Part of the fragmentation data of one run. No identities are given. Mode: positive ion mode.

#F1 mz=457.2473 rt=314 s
	137.143 | 7
	157.128 | 14
	209.109 | 7
	213.028 | 72
	239.188 | 8
	247.223 | 8
	251.154 | 8
	253.185 | 16
	255.224 | 9
	267.084 | 16
	268.984 | 12
	283.125 | 8
	285.104 | 11
	295.268 | 10
	297.240 | 7
	307.290 | 6
	325.114 | 24
	327.219 | 22
	345.362 | 7
	353.377 | 6
	369.294 | 14
	375.277 | 11
	383.209 | 17
	397.162 | 41
	398.126 | 7
	399.257 | 22
	401.148 | 45
	411.208 | 14
	413.226 | 37
	415.226 | 12
	416.133 | 7
	421.172 | 33
	425.052 | 14
	438.318 | 19
	439.377 | 100
	440.317 | 32

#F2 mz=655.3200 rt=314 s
	181.027 | 2
	283.110 | 4
	313.121 | 9
	369.184 | 24
	487.129 | 4
	543.193 | 55
	599.256 | 100
	655.319 | 55

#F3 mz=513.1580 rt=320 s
	177.032 | 4
	189.032 | 4
	213.009 | 100
	245.095 | 6
	401.033 | 13
	457.096 | 70
	513.159 | 10

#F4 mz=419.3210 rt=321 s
	133.085 | 5
	134.091 | 3
	149.079 | 2
	150.086 | 2
	162.111 | 22
	163.117 | 44
	190.084 | 6
	191.090 | 89
	191.112 | 2
	192.096 | 100
	208.117 | 4
	209.123 | 65
	372.310 | 4
	373.317 | 8

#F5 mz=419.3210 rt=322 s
	162.147 | 3
	163.145 | 6
	191.107 | 15
	192.105 | 14
	208.156 | 9
	209.144 | 100
	372.353 | 7
	373.344 | 10
	400.366 | 18
	401.353 | 27
	402.173 | 2

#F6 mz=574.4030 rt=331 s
	123.126 | 5
	285.199 | 6
	377.361 | 7
	386.322 | 9
	442.247 | 6
	444.361 | 6
	447.168 | 6
	481.216 | 6
	486.360 | 8
	487.423 | 13
	488.271 | 6
	489.148 | 8
	494.755 | 5
	497.286 | 39
	498.195 | 7
	500.538 | 5
	511.391 | 6
	513.240 | 5
	514.209 | 16
	515.052 | 8
	516.327 | 18
	518.169 | 6
	521.078 | 9
	528.013 | 11
	529.540 | 11
	537.538 | 13
	538.538 | 9
	539.318 | 29
	541.392 | 8
	542.355 | 8
	547.157 | 8
	548.114 | 12
	556.447 | 100
	557.293 | 95
	565.056 | 20
	565.953 | 33

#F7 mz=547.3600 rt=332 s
	197.221 | 3
	415.043 | 4
	427.024 | 3
	429.417 | 4
	431.142 | 5
	432.258 | 3
	443.288 | 4
	449.183 | 4
	455.294 | 3
	458.271 | 3
	459.324 | 6
	462.435 | 4
	463.299 | 4
	469.449 | 3
	470.390 | 3
	471.387 | 3
	473.345 | 3
	475.138 | 7
	479.406 | 3
	485.197 | 6
	487.296 | 59
	488.323 | 15
	489.230 | 13
	491.219 | 7
	499.233 | 5
	501.322 | 4
	503.216 | 11
	511.109 | 6
	512.369 | 3
	513.362 | 3
	515.444 | 6
	529.369 | 100
	530.363 | 80
	538.184 | 69
	538.894 | 12
	541.031 | 8

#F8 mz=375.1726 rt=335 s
	263.048 | 48
	319.111 | 100
	375.174 | 61

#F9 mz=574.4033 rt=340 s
	185.098 | 2
	221.090 | 4
	415.368 | 4
	417.338 | 3
	425.449 | 3
	487.403 | 5
	496.796 | 4
	497.464 | 7
	514.183 | 2
	515.090 | 3
	524.726 | 8
	525.754 | 3
	529.305 | 5
	531.016 | 3
	539.151 | 10
	553.385 | 3
	556.373 | 100
	557.401 | 57
	564.828 | 5
	565.976 | 4
	568.069 | 2

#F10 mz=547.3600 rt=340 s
	417.151 | 3
	431.255 | 2
	459.252 | 3
	475.076 | 11
	475.857 | 3
	487.264 | 26
	488.373 | 6
	489.210 | 2
	503.273 | 4
	529.303 | 28
	530.353 | 22
	538.168 | 100
	538.843 | 30

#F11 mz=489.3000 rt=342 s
	151.903 | 2
	319.109 | 3
	320.114 | 13
	321.117 | 9
	375.173 | 9
	376.177 | 58
	377.179 | 100
	429.265 | 3
	432.244 | 4
	433.242 | 16
	451.425 | 3

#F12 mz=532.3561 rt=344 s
	319.111 | 4
	375.174 | 100
	431.236 | 85
	487.299 | 31

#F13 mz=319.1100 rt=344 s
	215.144 | 12
	233.155 | 42
	245.154 | 2
	259.207 | 4
	263.048 | 100
	273.222 | 3
	283.207 | 3
	301.218 | 17
	319.111 | 67

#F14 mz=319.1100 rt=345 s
	213.155 | 2
	215.200 | 3
	231.191 | 3
	233.152 | 73
	245.132 | 4
	259.219 | 5
	263.039 | 100
	273.276 | 5
	283.158 | 5
	291.283 | 2
	301.166 | 61
	301.826 | 2

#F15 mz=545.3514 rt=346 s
	277.276 | 12
	283.196 | 18
	316.238 | 16
	323.020 | 15
	328.313 | 12
	345.253 | 14
	357.312 | 13
	377.264 | 38
	410.387 | 29
	412.145 | 16
	415.437 | 26
	431.272 | 23
	433.268 | 19
	457.221 | 59
	485.239 | 100
	486.156 | 23
	489.190 | 22
	509.413 | 43
	510.300 | 23
	527.365 | 93
	528.333 | 93

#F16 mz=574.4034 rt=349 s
	273.280 | 2
	274.280 | 3
	280.151 | 3
	309.135 | 4
	353.276 | 4
	369.224 | 2
	373.264 | 4
	419.439 | 6
	420.158 | 5
	433.409 | 5
	442.655 | 2
	451.306 | 21
	452.439 | 12
	456.238 | 3
	487.252 | 5
	488.277 | 4
	497.403 | 16
	500.578 | 3
	513.817 | 4
	514.505 | 5
	515.297 | 11
	516.327 | 4
	517.399 | 2
	521.353 | 3
	529.180 | 3
	530.268 | 4
	533.417 | 6
	539.268 | 16
	542.726 | 3
	544.186 | 2
	548.313 | 3
	551.706 | 3
	555.485 | 5
	556.402 | 100
	557.299 | 68
	565.624 | 13

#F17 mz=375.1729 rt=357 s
	263.048 | 47
	319.111 | 100
	375.174 | 59

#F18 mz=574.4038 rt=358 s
	147.109 | 7
	173.131 | 10
	211.145 | 10
	224.133 | 6
	235.250 | 8
	253.011 | 6
	299.069 | 8
	323.153 | 11
	326.302 | 9
	341.421 | 6
	366.125 | 6
	437.297 | 13
	447.399 | 8
	452.539 | 14
	461.370 | 6
	467.148 | 17
	470.201 | 15
	472.191 | 6
	480.954 | 65
	481.843 | 55
	487.321 | 16
	488.087 | 13
	493.504 | 6
	497.513 | 21
	515.188 | 17
	517.158 | 8
	519.231 | 26
	521.276 | 9
	529.695 | 5
	539.371 | 45
	545.380 | 9
	555.336 | 7
	556.287 | 27
	557.332 | 100
	565.409 | 13
	566.432 | 19

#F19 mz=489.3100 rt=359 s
	376.194 | 5
	377.180 | 8
	431.298 | 4
	432.262 | 31
	433.252 | 77
	471.385 | 78
	472.350 | 100

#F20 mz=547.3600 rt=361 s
	209.184 | 5
	215.137 | 3
	251.209 | 3
	283.215 | 4
	285.014 | 4
	291.204 | 4
	314.146 | 3
	371.250 | 3
	375.118 | 3
	381.372 | 4
	400.171 | 7
	415.273 | 6
	453.202 | 4
	461.145 | 3
	473.344 | 3
	475.552 | 11
	476.284 | 8
	479.449 | 2
	485.669 | 4
	487.330 | 100
	488.437 | 33
	489.495 | 5
	490.409 | 4
	491.181 | 7
	493.893 | 3
	501.196 | 4
	502.455 | 4
	503.498 | 3
	504.752 | 6
	506.500 | 5
	509.136 | 3
	511.819 | 5
	529.331 | 91
	530.366 | 85
	538.487 | 67

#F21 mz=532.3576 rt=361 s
	121.065 | 9
	147.081 | 3
	165.092 | 11
	177.113 | 6
	209.118 | 5
	233.191 | 10
	277.217 | 20
	319.111 | 4
	321.243 | 3
	375.174 | 100
	403.234 | 8
	431.236 | 85
	487.299 | 31
	515.365 | 2

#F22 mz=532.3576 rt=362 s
	403.246 | 2
	431.204 | 22
	487.271 | 100
	487.974 | 2
	514.714 | 6
	515.362 | 88

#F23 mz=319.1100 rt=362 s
	261.209 | 7
	263.056 | 100
	273.160 | 2
	283.341 | 2
	301.249 | 22

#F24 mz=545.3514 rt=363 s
	179.162 | 9
	253.262 | 24
	268.009 | 15
	281.009 | 10
	285.276 | 18
	301.202 | 37
	306.264 | 8
	315.023 | 21
	357.320 | 7
	371.044 | 10
	375.364 | 9
	383.328 | 6
	396.757 | 9
	402.211 | 6
	405.189 | 20
	409.362 | 7
	413.216 | 20
	415.389 | 12
	418.931 | 35
	426.524 | 14
	439.142 | 7
	457.289 | 14
	464.410 | 36
	467.364 | 8
	471.357 | 24
	482.345 | 22
	485.251 | 94
	487.441 | 13
	488.344 | 11
	489.260 | 98
	509.531 | 13
	510.654 | 12
	513.440 | 13
	527.341 | 100
	528.419 | 20
	536.400 | 13

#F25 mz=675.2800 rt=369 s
	333.084 | 4
	389.147 | 11
	507.094 | 9
	562.162 | 8
	563.157 | 67
	618.225 | 10
	619.220 | 100
	675.284 | 42

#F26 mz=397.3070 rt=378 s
	115.093 | 5
	123.103 | 7
	137.100 | 13
	155.046 | 5
	167.133 | 11
	169.204 | 7
	179.133 | 8
	209.162 | 9
	223.078 | 5
	225.142 | 10
	237.021 | 6
	239.211 | 12
	249.225 | 5
	253.095 | 7
	265.190 | 7
	267.115 | 21
	271.164 | 27
	279.217 | 6
	283.074 | 6
	291.208 | 7
	297.233 | 15
	299.151 | 6
	309.203 | 33
	315.031 | 9
	323.225 | 9
	333.311 | 7
	337.231 | 69
	339.117 | 25
	351.327 | 27
	355.204 | 17
	361.051 | 5
	365.084 | 7
	369.184 | 9
	379.200 | 100
	380.230 | 17
	389.220 | 6

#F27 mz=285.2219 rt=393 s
	109.080 | 3
	123.134 | 4
	133.150 | 3
	135.037 | 3
	147.051 | 5
	149.138 | 3
	151.186 | 4
	159.077 | 4
	161.179 | 7
	163.145 | 7
	171.215 | 3
	173.087 | 4
	175.124 | 6
	177.175 | 5
	183.153 | 4
	185.191 | 4
	187.129 | 7
	189.034 | 4
	191.195 | 6
	197.125 | 5
	199.208 | 4
	201.173 | 13
	203.133 | 6
	205.100 | 6
	211.096 | 8
	213.115 | 4
	215.176 | 18
	217.095 | 3
	225.116 | 16
	227.191 | 17
	229.140 | 34
	239.146 | 6
	241.172 | 9
	243.170 | 35
	257.203 | 41
	267.240 | 100

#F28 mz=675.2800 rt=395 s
	200.990 | 5
	332.091 | 2
	333.085 | 15
	388.154 | 3
	389.148 | 18
	506.100 | 3
	507.094 | 22
	561.160 | 3
	562.163 | 12
	563.157 | 100
	618.226 | 8
	619.220 | 70
	675.284 | 14

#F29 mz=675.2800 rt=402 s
	200.990 | 5
	331.087 | 3
	332.091 | 3
	333.085 | 14
	388.154 | 3
	389.148 | 18
	506.100 | 4
	507.094 | 21
	561.160 | 5
	562.163 | 18
	563.157 | 100
	618.226 | 11
	619.220 | 70
	675.284 | 14

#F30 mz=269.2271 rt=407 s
	97.100 | 2
	107.095 | 2
	109.073 | 9
	119.143 | 5
	121.144 | 4
	123.158 | 9
	131.129 | 4
	133.068 | 8
	135.170 | 6
	137.147 | 5
	143.177 | 5
	145.084 | 11
	147.134 | 9
	149.171 | 5
	157.070 | 13
	159.125 | 17
	161.188 | 11
	163.126 | 5
	171.140 | 17
	173.104 | 38
	175.154 | 11
	181.170 | 3
	185.152 | 61
	187.138 | 22
	189.222 | 3
	199.149 | 64
	209.244 | 5
	211.270 | 2
	213.170 | 100
	227.176 | 88
	233.164 | 5
	241.181 | 25
	251.169 | 20

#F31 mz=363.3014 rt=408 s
	99.124 | 5
	109.127 | 4
	123.133 | 6
	133.042 | 4
	163.174 | 6
	177.228 | 8
	191.228 | 4
	193.217 | 4
	195.204 | 34
	235.228 | 4
	247.206 | 3
	249.201 | 4
	251.288 | 4
	255.111 | 3
	257.224 | 8
	261.170 | 3
	265.260 | 3
	275.219 | 8
	279.260 | 6
	286.151 | 3
	287.314 | 8
	289.145 | 3
	293.242 | 3
	302.110 | 3
	303.358 | 40
	305.305 | 15
	307.087 | 17
	317.172 | 7
	319.270 | 5
	320.299 | 3
	321.213 | 10
	327.253 | 10
	331.329 | 10
	335.293 | 4
	345.257 | 100
	346.274 | 22

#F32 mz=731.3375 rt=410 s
	101.977 | 4
	104.871 | 4
	133.086 | 6
	233.879 | 5
	374.812 | 4
	383.296 | 5
	387.153 | 5
	472.067 | 4
	484.694 | 4
	491.245 | 4
	505.077 | 7
	561.160 | 44
	594.450 | 5
	617.221 | 100
	673.284 | 55
	716.190 | 4

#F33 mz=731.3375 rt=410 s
	521.447 | 2
	594.508 | 3
	601.360 | 2
	653.567 | 2
	654.610 | 5
	671.643 | 3
	673.335 | 100
	675.218 | 2
	712.565 | 2
	713.585 | 18
	714.529 | 16

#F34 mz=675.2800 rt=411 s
	200.990 | 5
	331.087 | 3
	332.091 | 3
	333.085 | 14
	387.150 | 2
	388.154 | 3
	389.148 | 17
	505.093 | 2
	506.100 | 4
	507.094 | 21
	561.159 | 5
	562.163 | 18
	563.157 | 100
	618.226 | 11
	619.220 | 70
	675.284 | 14

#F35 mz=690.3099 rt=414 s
	205.167 | 3
	265.264 | 3
	267.242 | 3
	301.226 | 2
	305.288 | 4
	353.301 | 3
	504.373 | 8
	505.297 | 9
	506.374 | 5
	552.357 | 3
	553.492 | 8
	557.342 | 9
	558.431 | 3
	560.420 | 3
	575.444 | 3
	587.987 | 3
	590.868 | 4
	596.214 | 4
	599.564 | 7
	605.349 | 2
	613.404 | 42
	627.121 | 4
	630.283 | 9
	631.356 | 12
	632.358 | 8
	646.077 | 5
	647.577 | 11
	654.637 | 2
	655.511 | 5
	658.976 | 4
	664.388 | 5
	672.533 | 100
	673.521 | 71
	674.525 | 4
	680.987 | 3
	682.431 | 4

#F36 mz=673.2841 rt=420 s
	198.993 | 7
	331.087 | 17
	333.103 | 3
	387.151 | 20
	505.096 | 23
	561.159 | 100
	617.221 | 69
	673.288 | 15

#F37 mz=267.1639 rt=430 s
	97.109 | 5
	121.074 | 4
	123.073 | 36
	125.117 | 5
	151.188 | 5
	155.101 | 6
	167.170 | 6
	169.117 | 46
	179.188 | 10
	183.208 | 13
	197.094 | 26
	205.245 | 5
	207.162 | 14
	209.212 | 21
	211.208 | 33
	221.128 | 9
	225.214 | 25
	231.248 | 14
	235.182 | 5
	249.185 | 100

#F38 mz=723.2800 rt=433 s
	310.963 | 3
	367.033 | 22
	423.081 | 8
	437.118 | 19
	611.153 | 4
	667.207 | 100
	705.491 | 2

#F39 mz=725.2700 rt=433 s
	189.032 | 4
	245.095 | 18
	301.157 | 3
	311.002 | 2
	312.998 | 14
	367.064 | 16
	368.068 | 15
	369.061 | 100
	383.077 | 9
	424.130 | 2
	425.124 | 12
	437.142 | 7
	438.146 | 12
	439.140 | 63
	613.149 | 10
	668.217 | 5
	669.212 | 30
	725.275 | 29

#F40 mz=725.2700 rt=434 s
	367.113 | 4
	368.089 | 4
	369.077 | 23
	424.234 | 2
	425.114 | 8
	437.185 | 3
	438.143 | 4
	439.147 | 19
	613.187 | 5
	667.295 | 4
	668.405 | 32
	669.246 | 100

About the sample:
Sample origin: Homo sapiens
Acquired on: LTQ Velos ETD
Method: LC-MS/MS lipidomics, positive mode
Clinical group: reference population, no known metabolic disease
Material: cerebrospinal fluid
Data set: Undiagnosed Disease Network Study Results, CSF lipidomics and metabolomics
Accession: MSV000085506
